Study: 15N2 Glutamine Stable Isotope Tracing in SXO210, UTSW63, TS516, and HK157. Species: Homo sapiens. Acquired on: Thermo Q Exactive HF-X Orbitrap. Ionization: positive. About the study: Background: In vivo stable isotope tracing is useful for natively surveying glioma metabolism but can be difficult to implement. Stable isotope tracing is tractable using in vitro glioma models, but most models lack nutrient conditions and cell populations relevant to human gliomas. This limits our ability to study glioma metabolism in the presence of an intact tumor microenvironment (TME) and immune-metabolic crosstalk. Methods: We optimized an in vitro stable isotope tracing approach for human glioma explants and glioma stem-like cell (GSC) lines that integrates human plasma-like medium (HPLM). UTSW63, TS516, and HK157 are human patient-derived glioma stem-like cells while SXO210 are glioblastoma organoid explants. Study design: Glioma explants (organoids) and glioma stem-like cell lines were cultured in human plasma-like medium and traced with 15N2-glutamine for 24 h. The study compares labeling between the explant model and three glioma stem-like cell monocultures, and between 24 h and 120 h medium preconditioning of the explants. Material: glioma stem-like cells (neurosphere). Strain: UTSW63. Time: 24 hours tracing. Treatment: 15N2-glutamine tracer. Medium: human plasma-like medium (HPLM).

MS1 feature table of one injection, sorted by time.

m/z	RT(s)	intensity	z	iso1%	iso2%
375.222	575	1.5e5	1	19	-
136.061	575	1.1e5	-	-	-
188.115	575	2.5e4	-	-	-
78.956	575	2.4e4	-	-	-
124.058	575	2.3e4	-	-	-
386.152	575	2.0e4	-	-	-
278.099	578	5.1e4	-	-	-
151.096	578	2.5e4	-	-	-
524.805	578	2.0e4	-	-	-
273.973	578	1.9e4	-	-	-
277.102	579	1.1e5	-	-	-
260.906	579	5.4e4	-	-	-
122.077	579	2.4e4	-	-	-
96.927	579	2.3e4	-	-	-
202.885	579	2.1e4	-	-	-
201.071	579	2.1e4	-	-	-
513.944	579	2.1e4	-	-	-
326.880	579	1.9e4	-	-	-
112.895	580	7.6e4	-	-	-
93.021	580	3.3e4	-	-	-
195.122	580	2.0e4	-	-	-
264.010	580	2.0e4	-	-	-
402.875	580	1.9e4	-	-	-
180.903	581	6.0e4	-	-	-
85.076	581	3.0e4	-	-	-
438.840	581	2.8e4	-	-	-
364.865	581	2.5e4	-	-	-
134.044	581	2.1e4	-	-	-
558.788	582	2.3e4	-	-	-
171.137	582	2.1e4	-	-	-
262.863	582	1.9e4	-	-	-
340.880	584	2.3e4	-	-	-
382.846	584	2.3e4	-	-	-
127.086	584	1.8e4	-	-	-
404.857	585	2.0e4	-	-	-
135.101	585	1.8e4	-	-	-
89.072	586	2.4e4	-	-	-
562.341	586	2.3e4	-	-	-
185.058	586	1.8e4	-	-	-
340.080	587	4.8e4	-	-	-
305.898	587	2.6e4	-	-	-
296.101	587	2.5e4	-	-	-
165.990	587	2.4e4	-	-	-
200.102	587	2.2e4	-	-	-
635.138	588	1.6e5	1	42	17
122.056	588	6.4e4	-	-	-
744.080	588	6.2e4	1	38	-
651.113	588	5.6e4	1	46	-
679.102	588	3.9e4	-	-	-
673.094	588	3.8e4	-	-	-
701.084	588	2.4e4	-	-	-
339.882	588	2.4e4	-	-	-
159.112	588	2.3e4	-	-	-
239.105	588	2.3e4	-	-	-
590.006	588	2.2e4	-	-	-
323.909	588	2.2e4	-	-	-
137.071	588	1.8e4	-	-	-
132.076	590	2.0e5	-	-	-
529.983	590	1.2e5	-	-	-
657.120	590	6.5e4	-	-	-
695.076	590	3.2e4	-	-	-
567.939	590	2.9e4	-	-	-
484.115	590	2.2e4	-	-	-
227.059	590	1.9e4	-	-	-
567.967	590	1.8e4	-	-	-
235.080	591	3.3e4	-	-	-
371.117	591	1.8e4	-	-	-
136.061	592	1.4e5	-	-	-
567.926	592	8.5e4	1	30	26
508.998	592	7.6e4	1	29	-
545.957	592	6.1e4	-	-	-
278.902	592	6.0e4	-	-	-
573.934	592	5.6e4	1	36	-
589.006	592	5.4e4	-	-	-
589.907	592	5.0e4	-	-	-
90.074	592	4.0e4	-	-	-
252.048	592	3.4e4	-	-	-
573.947	592	2.9e4	-	-	-
606.366	592	2.5e4	-	-	-
586.974	592	2.3e4	-	-	-
227.061	592	2.3e4	-	-	-
412.963	592	2.0e4	-	-	-
551.952	593	2.4e5	1	21	14
551.965	593	5.4e4	-	-	-
268.131	593	3.0e4	-	-	-
589.949	593	3.0e4	-	-	-
416.859	593	2.7e4	-	-	-
190.071	593	2.4e4	-	-	-
120.966	593	2.0e4	-	-	-
570.996	594	7.4e4	-	-	-
175.118	594	2.5e4	-	-	-
149.044	594	2.3e4	-	-	-
299.060	594	2.2e4	-	-	-
172.975	595	5.1e4	-	-	-
484.826	595	2.2e4	-	-	-
179.062	595	2.2e4	-	-	-
241.091	595	2.1e4	-	-	-
234.917	595	2.1e4	-	-	-
509.004	597	8.8e4	-	-	-
234.909	597	2.5e4	-	-	-
224.797	598	5.2e4	-	-	-
142.116	598	2.0e4	-	-	-
266.922	598	1.9e4	-	-	-
243.936	599	2.4e4	-	-	-
534.872	600	2.4e4	-	-	-
132.084	600	2.3e4	-	-	-
246.889	600	2.3e4	-	-	-
194.153	600	2.1e4	-	-	-
136.061	601	1.5e5	-	-	-
338.883	601	9.9e4	-	-	-
96.927	601	2.6e4	-	-	-
397.853	601	2.0e4	-	-	-
293.988	601	1.9e4	-	-	-
390.981	602	4.0e4	-	-	-
445.026	602	3.2e4	-	-	-
453.877	602	2.9e4	-	-	-
444.029	602	2.7e4	-	-	-
469.852	602	2.4e4	-	-	-
396.914	602	2.4e4	-	-	-
303.902	604	3.6e4	-	-	-
461.899	604	2.1e4	-	-	-
652.839	604	1.9e4	-	-	-
165.990	604	1.8e4	-	-	-
140.985	605	9.1e4	-	-	-
196.877	605	3.2e4	-	-	-
360.864	605	3.1e4	-	-	-
311.944	605	2.8e4	-	-	-
157.097	605	2.6e4	-	-	-
114.892	605	2.3e4	-	-	-
381.879	605	2.2e4	-	-	-
572.825	605	2.0e4	-	-	-
322.909	606	9.1e4	-	-	-
382.875	606	7.0e4	-	-	-
107.966	606	3.3e4	-	-	-
321.912	606	2.7e4	-	-	-
367.910	606	2.4e4	-	-	-
282.887	606	2.0e4	-	-	-
542.814	606	1.8e4	-	-	-
126.970	607	6.0e4	-	-	-
250.891	607	5.3e4	-	-	-
342.854	607	2.7e4	-	-	-
380.867	607	2.5e4	-	-	-
207.158	607	2.5e4	-	-	-
404.857	607	2.1e4	-	-	-
558.788	607	2.0e4	-	-	-
136.061	608	1.3e5	-	-	-
294.876	608	4.4e4	-	-	-
266.865	608	4.1e4	-	-	-
351.936	608	3.9e4	-	-	-
420.831	608	3.3e4	-	-	-
354.856	608	3.1e4	-	-	-
138.066	608	2.3e4	-	-	-
296.101	608	2.0e4	-	-	-
452.878	609	6.9e4	-	-	-
344.890	609	2.2e4	-	-	-
218.936	609	2.2e4	-	-	-
628.883	609	2.1e4	-	-	-
316.858	609	2.0e4	-	-	-
230.957	609	2.0e4	-	-	-
72.081	611	4.3e4	-	-	-
178.986	611	3.5e4	-	-	-
105.042	612	3.4e4	-	-	-
388.225	612	2.1e4	-	-	-
85.041	612	1.8e4	-	-	-
224.797	613	6.4e4	-	-	-
365.034	614	2.6e5	-	-	-
408.998	614	6.9e4	-	-	-
350.057	614	5.7e4	-	-	-
402.990	614	5.4e4	-	-	-
424.972	614	3.6e4	-	-	-
131.046	614	2.9e4	-	-	-
449.111	614	2.7e4	-	-	-
352.920	614	1.9e4	-	-	-
387.016	615	1.6e5	-	-	-
136.061	615	1.4e5	-	-	-
371.042	615	1.2e5	-	-	-
393.024	615	5.0e4	1	38	-
366.031	615	4.2e4	-	-	-
381.008	615	4.2e4	-	-	-
287.086	615	3.4e4	-	-	-
205.154	615	3.3e4	-	-	-
156.948	615	3.2e4	-	-	-
142.035	615	3.1e4	-	-	-
252.048	615	3.0e4	-	-	-
88.039	615	3.0e4	-	-	-
149.070	615	2.8e4	-	-	-
432.084	615	2.7e4	-	-	-
121.101	615	1.9e4	-	-	-
344.050	617	2.4e5	1	36	-
130.049	617	2.0e5	-	-	-
306.094	617	1.6e5	-	-	-
149.057	617	5.6e4	-	-	-
200.058	617	4.6e4	-	-	-
378.900	617	3.0e4	-	-	-
80.954	617	2.6e4	-	-	-
207.158	617	2.6e4	-	-	-
217.081	617	1.8e4	-	-	-
463.001	618	5.9e4	-	-	-
172.922	618	3.4e4	-	-	-
469.009	618	3.2e4	-	-	-
314.916	618	2.4e4	-	-	-
403.130	619	8.4e4	-	-	-
447.027	619	6.0e4	-	-	-
309.087	619	4.9e4	-	-	-
345.086	619	4.0e4	-	-	-
484.983	619	3.1e4	-	-	-
182.890	619	2.8e4	-	-	-
132.084	619	2.2e4	-	-	-
285.068	620	1.6e5	-	-	-
356.074	620	1.2e5	-	-	-
184.073	620	1.1e5	-	-	-
214.090	620	6.8e4	-	-	-
180.086	620	5.8e4	-	-	-
358.871	620	4.8e4	-	-	-
90.074	620	4.8e4	-	-	-
378.056	620	4.7e4	-	-	-
220.886	620	4.3e4	-	-	-
198.088	620	3.3e4	-	-	-
118.064	620	3.2e4	-	-	-
492.814	620	2.6e4	-	-	-
127.050	620	1.9e4	-	-	-
121.028	620	1.8e4	-	-	-
160.060	621	2.1e5	-	-	-
174.886	621	1.6e5	-	-	-
294.834	621	1.6e5	-	-	-
235.092	621	1.5e5	-	-	-
300.842	621	1.3e5	-	-	-
398.809	621	1.2e5	-	-	-
132.065	621	1.0e5	-	-	-
205.081	621	9.0e4	-	-	-
284.868	621	8.3e4	-	-	-
414.783	621	6.4e4	-	-	-
382.835	621	6.1e4	-	-	-
322.824	621	6.0e4	-	-	-
114.055	621	6.0e4	-	-	-
220.915	621	5.8e4	-	-	-
338.798	621	5.6e4	-	-	-
429.010	621	5.3e4	-	-	-
420.791	621	5.0e4	-	-	-
177.086	621	4.7e4	-	-	-
183.964	621	4.7e4	-	-	-
436.765	621	4.1e4	-	-	-
472.974	621	3.7e4	-	-	-
83.061	621	3.7e4	-	-	-
134.044	621	3.4e4	-	-	-
236.860	621	3.4e4	-	-	-
204.097	621	3.1e4	-	-	-
342.899	621	2.9e4	-	-	-
465.146	621	2.7e4	-	-	-
354.772	621	2.7e4	-	-	-
377.916	621	2.7e4	-	-	-
488.948	621	1.8e4	-	-	-
301.042	622	8.4e4	-	-	-
316.816	622	7.4e4	-	-	-
225.042	622	5.7e4	-	-	-
236.889	622	5.2e4	-	-	-
450.992	622	4.9e4	-	-	-
340.864	622	4.7e4	-	-	-
212.841	622	4.3e4	-	-	-
356.838	622	4.1e4	-	-	-
204.912	622	3.3e4	-	-	-
149.044	622	2.9e4	-	-	-
178.035	622	2.7e4	-	-	-
238.852	622	2.5e4	-	-	-
354.025	622	2.4e4	-	-	-
476.840	622	2.3e4	-	-	-
286.857	622	2.2e4	-	-	-
144.934	622	2.1e4	-	-	-
134.081	622	2.0e4	-	-	-
262.896	624	5.8e4	-	-	-
374.845	624	5.6e4	-	-	-
147.076	624	4.2e4	-	-	-
227.063	624	3.6e4	-	-	-
313.175	624	2.9e4	-	-	-
159.112	624	2.7e4	-	-	-
161.050	624	2.7e4	-	-	-
306.850	624	2.4e4	-	-	-
246.923	624	1.9e4	-	-	-
296.103	624	1.9e4	-	-	-
383.216	625	3.6e4	-	-	-
307.025	625	3.0e4	-	-	-
175.118	625	2.7e4	-	-	-
241.091	625	2.4e4	-	-	-
244.190	625	2.2e4	-	-	-
268.131	625	2.2e4	-	-	-
200.102	625	2.1e4	-	-	-
126.102	625	2.1e4	-	-	-
358.959	625	2.1e4	-	-	-
160.096	626	2.3e4	-	-	-
144.065	627	4.5e4	-	-	-
149.059	627	2.4e4	-	-	-
628.379	627	2.2e4	-	-	-
105.074	627	1.9e4	-	-	-
303.902	628	3.1e4	-	-	-
139.987	628	2.8e4	-	-	-
210.929	628	2.6e4	-	-	-
252.047	628	2.6e4	-	-	-
124.024	629	3.0e4	-	-	-
193.133	629	2.6e4	-	-	-
122.073	629	2.6e4	-	-	-
337.886	629	2.6e4	-	-	-
371.018	629	2.3e4	-	-	-
381.078	629	2.2e4	-	-	-
342.854	629	2.1e4	-	-	-
115.086	629	2.1e4	-	-	-
258.021	629	2.0e4	-	-	-
202.885	629	2.0e4	-	-	-
112.895	631	7.1e4	-	-	-
398.849	631	5.9e4	-	-	-
236.898	631	2.2e4	-	-	-
226.903	631	2.1e4	-	-	-
111.091	632	1.0e5	-	-	-
96.921	632	1.0e5	-	-	-
122.107	632	5.2e4	-	-	-
110.060	632	3.3e4	-	-	-
78.956	632	2.3e4	-	-	-
391.875	632	2.3e4	-	-	-
397.852	632	2.0e4	-	-	-
319.876	633	2.9e4	-	-	-
357.007	633	2.7e4	-	-	-
380.867	633	2.3e4	-	-	-
365.205	633	1.9e4	-	-	-
162.899	634	5.9e4	-	-	-
266.865	634	4.6e4	-	-	-
400.886	634	3.5e4	-	-	-
247.003	634	3.0e4	-	-	-
321.912	634	2.5e4	-	-	-
304.898	635	1.0e5	-	-	-
87.055	635	6.2e4	-	-	-
412.962	635	2.0e4	-	-	-
650.392	635	2.0e4	-	-	-
368.999	636	5.0e4	-	-	-
290.883	636	3.1e4	-	-	-
234.917	636	2.8e4	-	-	-
198.007	636	2.7e4	-	-	-
143.106	636	2.3e4	-	-	-
742.197	636	2.1e4	-	-	-
76.075	636	2.1e4	-	-	-
328.160	636	1.9e4	-	-	-
98.984	636	1.9e4	-	-	-
165.050	638	2.7e5	-	-	-
136.061	638	1.6e5	-	-	-
320.872	638	6.8e4	-	-	-
257.999	638	2.4e4	-	-	-
141.065	638	2.3e4	-	-	-
326.880	638	1.9e4	-	-	-
123.079	638	1.9e4	-	-	-
250.891	639	5.6e4	-	-	-
144.047	639	3.1e4	-	-	-
518.898	639	2.6e4	-	-	-
234.909	639	2.6e4	-	-	-
306.857	639	2.2e4	-	-	-
216.978	639	2.0e4	-	-	-
470.787	639	2.0e4	-	-	-
370.980	639	2.0e4	-	-	-
164.929	640	4.5e4	-	-	-
336.846	640	2.7e4	-	-	-
485.970	640	2.5e4	-	-	-
151.096	640	2.5e4	-	-	-
584.353	640	2.1e4	-	-	-
484.973	641	8.7e4	-	-	-
453.878	641	2.9e4	-	-	-
216.011	641	2.4e4	-	-	-
323.908	641	2.0e4	-	-	-
115.050	641	2.0e4	-	-	-
547.969	642	3.3e4	-	-	-
252.048	642	3.2e4	-	-	-
112.039	642	3.0e4	-	-	-
528.924	642	2.6e4	-	-	-
393.977	643	3.3e4	-	-	-
506.943	645	7.0e4	-	-	-
98.919	645	3.6e4	-	-	-
382.846	645	2.8e4	-	-	-
230.957	646	2.4e4	-	-	-
138.066	646	2.3e4	-	-	-
606.367	646	2.2e4	-	-	-
265.111	647	1.1e5	-	-	-
142.948	647	6.6e4	-	-	-
506.956	647	3.4e4	-	-	-
305.898	647	2.4e4	-	-	-
354.856	647	2.2e4	-	-	-
528.925	647	2.2e4	-	-	-
122.071	648	6.3e4	-	-	-
224.796	648	5.3e4	-	-	-
652.840	648	2.2e4	-	-	-
158.972	648	2.1e4	-	-	-
156.980	649	8.8e4	-	-	-
294.876	649	4.1e4	-	-	-
224.062	649	2.7e4	-	-	-
381.078	649	2.3e4	-	-	-
132.084	649	2.2e4	-	-	-
118.110	649	2.0e4	-	-	-
339.882	649	1.9e4	-	-	-
357.925	651	2.6e4	-	-	-
213.123	651	2.3e4	-	-	-
105.074	651	2.1e4	-	-	-
163.075	651	2.1e4	-	-	-
158.081	651	2.1e4	-	-	-
236.997	652	8.4e4	-	-	-
157.988	652	2.7e4	-	-	-
